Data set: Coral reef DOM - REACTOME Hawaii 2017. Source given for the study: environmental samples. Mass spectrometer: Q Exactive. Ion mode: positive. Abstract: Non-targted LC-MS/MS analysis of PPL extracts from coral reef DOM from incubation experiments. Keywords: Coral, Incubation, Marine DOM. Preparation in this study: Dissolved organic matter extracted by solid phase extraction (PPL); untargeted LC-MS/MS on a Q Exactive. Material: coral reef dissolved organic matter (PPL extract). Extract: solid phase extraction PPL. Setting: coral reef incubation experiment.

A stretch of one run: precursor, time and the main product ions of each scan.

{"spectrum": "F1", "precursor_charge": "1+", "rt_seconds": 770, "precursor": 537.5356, "masses": [281.2950,282.2790,299.3054,537.5341], "heights": [290,1000,223,80]}

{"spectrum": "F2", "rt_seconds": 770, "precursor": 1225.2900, "masses": [91.0576,92.0568,93.0544,149.0456,167.0557,223.0635,225.0431,226.0433,239.0946,240.0962,268.9784,285.0092,286.0104,287.0067,299.0612,300.0615,301.0589,302.0591,303.0181,355.0714,356.0706,357.0681,358.0679,359.0273,360.0285,361.0268,362.0273,363.0307,371.1028,372.1015,373.0995,429.0893,430.0909,431.0887,447.3491,1225.2948], "heights": [1000,79,81,150,369,61,188,56,80,56,69,372,248,365,521,329,303,76,56,499,414,531,233,358,394,441,173,54,59,83,82,181,160,76,80,257]}

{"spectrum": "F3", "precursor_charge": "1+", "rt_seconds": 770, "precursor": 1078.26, "masses": [91.0575,133.8595,149.0442,167.0552,227.0419,285.0096,286.0099,287.0074,288.0080,299.0615,300.0626,301.0604,301.0977,302.0594,355.0727,356.0714,357.0695,358.0674,360.0268,361.0268,362.0274,363.0226,370.7943,373.1053,433.0907,608.3058,608.5217,724.6744,763.6443,914.6346,1078.2623], "heights": [607,46,46,186,45,183,69,239,53,186,173,208,47,66,179,177,240,145,90,172,164,60,42,45,53,48,48,53,44,52,1000]}

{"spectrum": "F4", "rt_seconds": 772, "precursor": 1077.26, "masses": [91.0574,92.0570,92.0612,93.0545,149.0448,167.0558,168.0569,169.0532,225.0430,227.0418,239.0950,270.9768,285.0091,286.0087,287.0067,288.0066,299.0611,300.0621,301.0591,302.0576,355.0701,356.0710,357.0685,358.0689,359.0302,359.0689,360.0290,361.0269,362.0269,363.0268,372.1036,373.1025,430.0908,431.0884,447.3484,1077.2653], "heights": [1000,86,75,147,101,333,94,75,197,83,97,78,413,246,389,113,430,342,366,139,419,471,516,370,334,106,309,427,278,96,72,114,78,152,152,787]}

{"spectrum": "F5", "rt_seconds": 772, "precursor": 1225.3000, "masses": [91.0574,92.0564,93.0543,167.0560,169.0524,223.0645,225.0439,239.0961,240.0951,285.0089,286.0099,287.0067,299.0611,300.0611,301.0595,302.0577,355.0706,356.0697,357.0694,358.0690,359.0280,360.0285,361.0294,362.0270,372.1039,373.0989,429.0903,430.0911,431.0894,447.3466,889.4801,1118.3137,1142.7394,1225.2860], "heights": [1000,44,129,292,67,46,152,130,68,330,221,240,441,279,210,54,364,283,382,150,274,238,297,73,41,43,57,78,170,72,45,44,42,190]}

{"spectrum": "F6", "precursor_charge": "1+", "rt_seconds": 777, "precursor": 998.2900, "masses": [91.0575,149.0453,167.0557,223.0648,225.0432,239.0955,268.9770,281.0504,283.0299,285.0098,299.0614,324.9868,342.9982,344.9780,355.0705,359.0291,371.1024,373.0824,429.0895,447.3466], "heights": [811,99,312,158,195,114,175,103,48,781,774,45,153,43,1000,773,209,81,232,44]}

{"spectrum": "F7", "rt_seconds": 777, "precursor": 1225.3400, "masses": [91.0575,92.0571,93.0543,149.0449,167.0558,169.0517,223.0643,225.0427,226.0447,227.0420,239.0939,285.0095,286.0092,287.0079,299.0612,300.0623,301.0590,302.0620,344.9796,355.0720,356.0705,357.0700,358.0690,359.0295,360.0291,361.0265,362.0281,371.1017,373.0794,430.0908,431.0852,447.3469,533.3192,915.6668,969.2068,1031.9423], "heights": [1000,66,60,82,339,56,96,78,73,51,65,406,281,221,526,261,296,80,53,483,337,477,213,407,308,437,202,66,58,85,174,95,52,54,61,54]}

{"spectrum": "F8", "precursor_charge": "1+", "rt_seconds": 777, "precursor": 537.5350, "masses": [281.2948,282.2789,299.3054,537.5280], "heights": [305,1000,191,135]}

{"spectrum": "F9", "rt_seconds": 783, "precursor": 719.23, "masses": [91.0574,92.0561,93.0543,149.0446,167.0555,223.0638,224.0647,225.0432,226.0436,237.0795,238.0802,239.0758,240.0767,285.0088,286.0092,287.0067,288.0073,299.0604,300.0611,301.0590,302.0596,355.0699,356.0709,357.0684,358.0686,359.0286,360.0294,361.0269,362.0272,372.1018,373.1014,374.1001,430.0895,431.0872,432.0876,447.3467], "heights": [1000,94,120,82,237,148,87,143,90,660,442,340,120,322,275,279,134,282,280,265,140,313,493,521,422,319,426,487,329,111,123,107,161,250,273,116]}

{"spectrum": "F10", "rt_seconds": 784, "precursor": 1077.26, "masses": [83.0494,91.0576,93.9802,104.9831,225.0439,226.9521,227.1255,244.1077,285.0113,287.0094,299.0612,300.0618,301.0603,355.0683,356.0699,357.0671,358.0660,360.0313,361.0266,362.0240,383.7196,430.0971,678.6867,987.2479,1077.2633], "heights": [55,359,42,53,44,50,110,45,83,185,220,68,67,82,68,241,83,76,104,59,55,50,53,54,1000]}

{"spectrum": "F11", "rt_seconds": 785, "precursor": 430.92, "masses": [84.0810,90.9767,102.0914,158.9643,226.9518], "heights": [54,1000,233,854,888]}

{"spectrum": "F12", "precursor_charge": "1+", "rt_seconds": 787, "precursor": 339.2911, "masses": [78.9591,79.0543,81.0700,83.0490,83.0857,85.1012,93.0698,95.0856,97.0648,97.1013,107.0856,109.1012,111.0808,111.1170,121.1014,123.1168,135.1170,139.1123,148.0185,149.1327,163.1476,247.2422,265.2523,292.8736,339.2898], "heights": [15,29,224,20,357,31,53,239,15,244,77,148,26,53,125,27,103,26,17,81,18,31,19,21,1000]}

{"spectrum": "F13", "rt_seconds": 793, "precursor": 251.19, "masses": [115.0754,117.0911,175.1334,232.9289], "heights": [62,1000,139,43]}

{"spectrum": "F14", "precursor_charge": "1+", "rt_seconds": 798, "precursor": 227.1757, "masses": [83.0858,100.1121,209.1649,227.1757], "heights": [44,1000,317,480]}

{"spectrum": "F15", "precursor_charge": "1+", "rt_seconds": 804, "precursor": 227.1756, "masses": [83.0856,100.1122,209.1650,227.1759], "heights": [51,1000,295,442]}

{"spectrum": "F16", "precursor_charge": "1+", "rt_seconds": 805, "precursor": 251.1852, "masses": [117.0911,175.1325,251.1856], "heights": [1000,129,130]}

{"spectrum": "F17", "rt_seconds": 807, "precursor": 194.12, "masses": [82.9333,107.0492,118.9545,121.0648,135.0441,141.9706,142.9782,147.9572,149.0598,156.9574,167.0705,170.9730,194.1177], "heights": [46,41,19,151,389,153,130,37,211,43,38,296,1000]}

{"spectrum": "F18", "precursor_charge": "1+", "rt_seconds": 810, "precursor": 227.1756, "masses": [83.0857,100.1121,209.1651,227.1758], "heights": [51,1000,337,448]}

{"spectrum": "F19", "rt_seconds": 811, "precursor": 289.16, "masses": [84.9598,90.9766,181.9187,182.9252,219.8974,220.9051,237.9087,244.0163,255.9196,265.9011,289.1619], "heights": [59,12,35,9,15,15,220,105,33,56,1000]}

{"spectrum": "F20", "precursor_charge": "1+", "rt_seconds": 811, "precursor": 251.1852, "masses": [99.0808,115.0756,117.0911,175.1329,251.1848], "heights": [65,74,1000,149,151]}

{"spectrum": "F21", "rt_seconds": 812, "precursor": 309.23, "masses": [78.1012,83.0491,99.0805,115.0750,117.0911,175.1339,257.8766,309.2262], "heights": [48,67,114,67,1000,126,65,76]}

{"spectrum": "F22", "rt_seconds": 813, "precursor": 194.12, "masses": [82.9335,107.0491,118.9543,121.0652,135.0442,141.9705,142.9781,149.0601,167.0707,170.9734,194.1178], "heights": [41,57,19,99,400,114,71,210,18,242,1000]}

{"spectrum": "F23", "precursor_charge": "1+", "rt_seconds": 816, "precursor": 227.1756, "masses": [83.0858,100.1121,209.1651,227.1758], "heights": [73,1000,342,524]}

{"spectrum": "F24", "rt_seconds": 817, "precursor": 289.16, "masses": [84.9597,87.0449,90.9768,161.8919,169.8860,181.9175,216.9013,219.8987,237.9087,244.0157,255.9202,265.9032,289.1620], "heights": [48,10,14,9,7,12,8,12,121,104,12,33,1000]}

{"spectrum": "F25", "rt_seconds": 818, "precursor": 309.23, "masses": [99.0805,117.0910,154.0021,173.1329,175.1337,254.7609,291.2175], "heights": [126,1000,64,66,111,64,64]}

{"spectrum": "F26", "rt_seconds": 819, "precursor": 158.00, "masses": [78.9972,97.0077,106.9920,125.0026], "heights": [99,416,488,1000]}

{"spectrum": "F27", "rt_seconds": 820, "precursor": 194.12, "masses": [82.9335,107.0496,121.0648,135.0441,141.9708,142.9780,149.0598,170.9732,194.1178], "heights": [33,47,76,414,74,46,112,149,1000]}

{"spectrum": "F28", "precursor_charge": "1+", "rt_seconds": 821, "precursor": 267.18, "masses": [75.0444,93.0547,97.0649,99.0807,113.0600,115.0756,117.0912,133.0859,151.0974,175.1331,188.1496,199.9322,222.1130,267.1788], "heights": [1000,94,70,84,46,266,967,526,68,51,48,41,283,305]}

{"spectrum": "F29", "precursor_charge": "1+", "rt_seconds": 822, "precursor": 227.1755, "masses": [83.0857,100.1122,209.1652,227.1759], "heights": [75,1000,331,447]}

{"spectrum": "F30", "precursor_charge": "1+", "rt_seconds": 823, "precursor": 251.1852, "masses": [99.0804,115.0756,117.0911,175.1329,232.9283,251.1850], "heights": [65,86,1000,106,66,148]}
